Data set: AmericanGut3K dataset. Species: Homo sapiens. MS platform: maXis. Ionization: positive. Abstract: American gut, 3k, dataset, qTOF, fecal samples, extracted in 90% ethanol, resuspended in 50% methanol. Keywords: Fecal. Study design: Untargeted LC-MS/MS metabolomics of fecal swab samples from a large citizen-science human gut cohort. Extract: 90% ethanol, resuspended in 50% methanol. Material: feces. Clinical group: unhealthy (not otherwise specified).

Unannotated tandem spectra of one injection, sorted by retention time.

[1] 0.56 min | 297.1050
strong (>30%): 297.1038
medium (5-30%): 122.0720 123.0760 181.1004 199.1084 205.1483 234.0553 238.9909 269.1134 288.7845
weak (<5%): 109.0955 145.0846 147.1140 161.0713 162.0888 167.0392 187.0778 188.1179 217.1050 233.2872 246.0041 266.9414 274.9144 277.1237 278.1030 281.0505 283.0083 295.1170

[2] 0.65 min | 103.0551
strong (>30%): 103.0549
medium (5-30%): 88.0246
weak (<5%): 84.9384

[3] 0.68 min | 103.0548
strong (>30%): 103.0546
medium (5-30%): 84.9610

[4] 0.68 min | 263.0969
strong (>30%): 263.0981
medium (5-30%): 83.0846 100.0377 102.9660 112.9925 115.9818 118.9202 147.0806 149.0614 159.0831 160.0727 164.0539 164.0707 172.1010 173.0987 181.0604 185.0839 190.0030 192.0604 194.0023 202.1446 216.0850 232.0705 233.0847 236.9294 245.0830 252.0499 259.0339

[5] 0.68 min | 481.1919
strong (>30%): 481.1868
medium (5-30%): 140.0614 167.0862 196.1074 198.9829 208.0562 271.0438 275.1265 285.0736 305.1584 335.1341 339.9943 345.0482 356.7979 365.9826 371.2462 381.0780 394.8327 463.1537 466.1859

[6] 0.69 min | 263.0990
strong (>30%): 263.0959
medium (5-30%): 83.0454 116.0246 144.0858 147.0800 168.0877 171.0722 199.0932 222.0729 232.0801 238.9516 240.0665 252.0211 261.1356
weak (<5%): 114.0373 204.1364 240.9051 244.0782

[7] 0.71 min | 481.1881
strong (>30%): 481.1863
medium (5-30%): 83.0482 115.0731 141.0555 147.0292 159.0051 159.0336 166.0854 185.0746 209.0115 210.0119 312.0881 313.1979 339.0944 339.9404 347.0248 349.0924 387.7868 406.7711 429.9217 462.0058 465.2334 478.1638
weak (<5%): 365.1714 396.0350 419.4083 463.1737

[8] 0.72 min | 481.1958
strong (>30%): 481.1890
medium (5-30%): 120.0851 128.0721 136.0730 155.0697 221.0620 238.1005 279.1419 290.9816 301.1228 302.9439 329.1777 364.9242 386.0526 389.0470 422.1869 434.9564 448.0688 463.1727 465.1793 474.0507 479.3529

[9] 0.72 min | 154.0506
strong (>30%): 154.0503
medium (5-30%): 110.0660 129.9792 134.0234
weak (<5%): 113.9604

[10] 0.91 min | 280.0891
strong (>30%): 135.0659 251.0928
medium (5-30%): 100.9910 117.0387 120.0941 149.0234 162.0916 163.0311 164.0703 179.0215 180.0538 183.0594 199.1726 207.0609 210.0659 211.0747 212.0235 217.0436 219.0284 220.0748 229.8837 233.0861 236.0199 252.0904 255.9356 257.9345 261.2841 278.1619

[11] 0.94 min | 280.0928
strong (>30%): 210.0697 233.0719 251.0900 280.0968
medium (5-30%): 125.1419 128.0379 142.0370 144.0465 156.0735 158.1159 163.0619 172.0963 180.0250 183.0567 196.8979 203.0799 207.0560 219.0774 220.0770 220.1206 225.0672 234.0702 238.0669 246.0517 246.1090 252.0863 261.0859 262.0845

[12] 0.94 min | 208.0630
strong (>30%): 146.0613
medium (5-30%): 87.0445 128.0411 147.0631 148.0430 151.0968 163.0951 190.0571
weak (<5%): 92.0581 118.0673 126.0413 149.0589 181.0426 184.9647 191.0568 191.0930

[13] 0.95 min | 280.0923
strong (>30%): 210.0703 220.0793 251.0867 280.0933
medium (5-30%): 116.9848 135.0665 163.0676 179.0413 183.0580 197.0840 207.0524 211.0727 214.0899 214.9199 221.0781 222.0725 223.1133 230.9155 233.0636 233.0815 247.0751 248.0753 252.0964 253.0721 254.0262 258.0018 261.0771 277.9599

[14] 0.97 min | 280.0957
strong (>30%): 251.0872 252.0968 280.0938
medium (5-30%): 88.0444 115.0215 120.9269 126.0322 136.0641 149.0189 152.0390 162.1068 165.0453 181.0355 193.0417 193.0644 195.0286 198.9783 207.0550 210.0691 214.0130 219.0648 220.0840 233.0646 235.0915 248.0699 251.0555 277.0845 278.0229

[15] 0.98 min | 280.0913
strong (>30%): 135.0668 220.0792 251.0967 280.0942
medium (5-30%): 115.0203 123.0797 134.0711 151.1475 152.0429 163.0260 163.0682 167.0791 179.0523 180.0714 187.0945 203.9933 204.8734 207.0530 210.0749 211.0732 222.0136 235.0732 240.0560 243.0853 247.0530 248.0770 261.0822 274.9173

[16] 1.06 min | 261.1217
strong (>30%): 116.9769 140.0686 146.0716 147.0806 147.1148 158.1122 165.0551 198.0284 198.0953 199.0998 201.0769 214.0520 214.1423 215.0620 216.9853 218.0907 222.0696 231.0081 232.0763 239.1814
medium (5-30%): 170.8824 191.0464

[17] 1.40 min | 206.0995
strong (>30%): 188.0708
medium (5-30%): 86.9652 88.9504 132.0788 133.0869 144.0821 145.0627 146.0604 149.1297 162.9927 170.0593 181.9534 184.9652 186.9814 189.0739
weak (<5%): 190.0204

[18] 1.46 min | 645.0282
strong (>30%): 207.1007 322.9593 467.0255 582.0143 645.0192
medium (5-30%): 290.9709 339.9767 372.8662 426.9427 427.0106 494.8311 507.9572 643.2630

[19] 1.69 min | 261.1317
strong (>30%): 261.1331
medium (5-30%): 132.0992 182.9820 198.1094 202.0428 231.0365 233.0818 240.0426 240.1525 242.1145
weak (<5%): 213.0095 213.9183

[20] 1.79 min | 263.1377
strong (>30%): 261.1311
medium (5-30%): 263.1398
weak (<5%): 84.9606 144.0773 152.0267 189.0220 214.9201 218.1037 220.0233 221.0708 243.7247 244.0694 248.8340 253.0087 256.9573 261.0455 261.0748 261.3257

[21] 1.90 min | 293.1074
strong (>30%): 293.1088
medium (5-30%): 104.0206 118.0560 143.0700 171.1428 178.0329 180.1026 181.9963 189.0598 216.9222 217.0939 219.0672 222.0764 227.1395 231.0753 238.8993 250.0095 252.0819 261.0727 261.9102 262.0879 263.0889 270.9091 275.0378 276.2881 278.0807 283.0436
weak (<5%): 204.9380

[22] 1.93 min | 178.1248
strong (>30%): 178.1219
medium (5-30%): 88.0154 91.0562 105.0374 119.0437 132.0030 149.9908
weak (<5%): 149.1098

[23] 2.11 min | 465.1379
strong (>30%): 465.1343
medium (5-30%): 101.0318 134.0876 179.1391 187.0776 202.0841 215.0843 261.0605 282.0753 305.1530 307.1732 329.1978 365.1805 378.2353 387.2017 389.1368 417.0445 419.4336 422.0028 439.2472 442.2838 444.0971 446.1253 447.1316

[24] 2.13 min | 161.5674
strong (>30%): 126.0448 139.0537 148.0567
medium (5-30%): 76.9992 100.9910 113.0347 115.9422 135.0801 137.0149 139.9772 145.0139 146.9780

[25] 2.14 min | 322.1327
strong (>30%): 320.1411
medium (5-30%): 262.1377 277.0980 322.1327
weak (<5%): 84.0532 110.0600 137.0642 149.0965 153.0561 181.1014 188.0707 207.0516 215.1276 219.0272 231.0890 238.8938 251.0841 257.8934 261.1328 262.0855 271.1514 275.0640 275.1026 281.9020 291.1789 293.8586 295.1043 319.1421

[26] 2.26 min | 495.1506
strong (>30%): 495.1468
medium (5-30%): 139.1008 161.0847 222.1404 265.1089 271.1528 290.0304 298.1787 317.1359 340.0988 364.2337 478.1654 479.2219 479.2480 485.5659 492.1219 493.1811 493.2304
weak (<5%): 142.9439 201.0411 341.1331 344.9134 363.0691 367.8328 375.1856 377.1974 458.1518 476.1573

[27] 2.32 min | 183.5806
strong (>30%): 148.0577 161.0658 163.0298
medium (5-30%): 74.9553 99.1025 100.9906 117.0427 126.0449 139.0506 141.9588 145.0144 147.0469 149.9813 164.0332 167.1092 174.0680 175.1971 181.0390
weak (<5%): 105.0694 134.9421 146.0250 155.9031 159.9656 161.1212

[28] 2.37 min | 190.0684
strong (>30%): 161.0674 190.0693
medium (5-30%): 83.0864 84.9137 84.9602 117.9615 122.0422 123.9660 126.0456 128.1066 133.0247 134.0582 135.0502 148.0590 163.0319 167.0716 168.0550
weak (<5%): 117.9341 127.0378 145.0183 150.0908 159.0355 175.8368

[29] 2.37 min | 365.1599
strong (>30%): 363.1627
medium (5-30%): 305.1557 365.1644
weak (<5%): 306.1626

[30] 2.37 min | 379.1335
strong (>30%): 377.1400
medium (5-30%): 207.0531 251.0811 277.1092 319.1359 321.1201
weak (<5%): 84.0776 133.0880 145.0137 204.0702 209.1283 213.0897 219.1128 221.0706 223.0344 227.0684 233.0691 250.0728 275.0706 279.1415 291.1098 295.1001 308.1335 320.1495 325.9087 325.9869 350.1934 370.1371
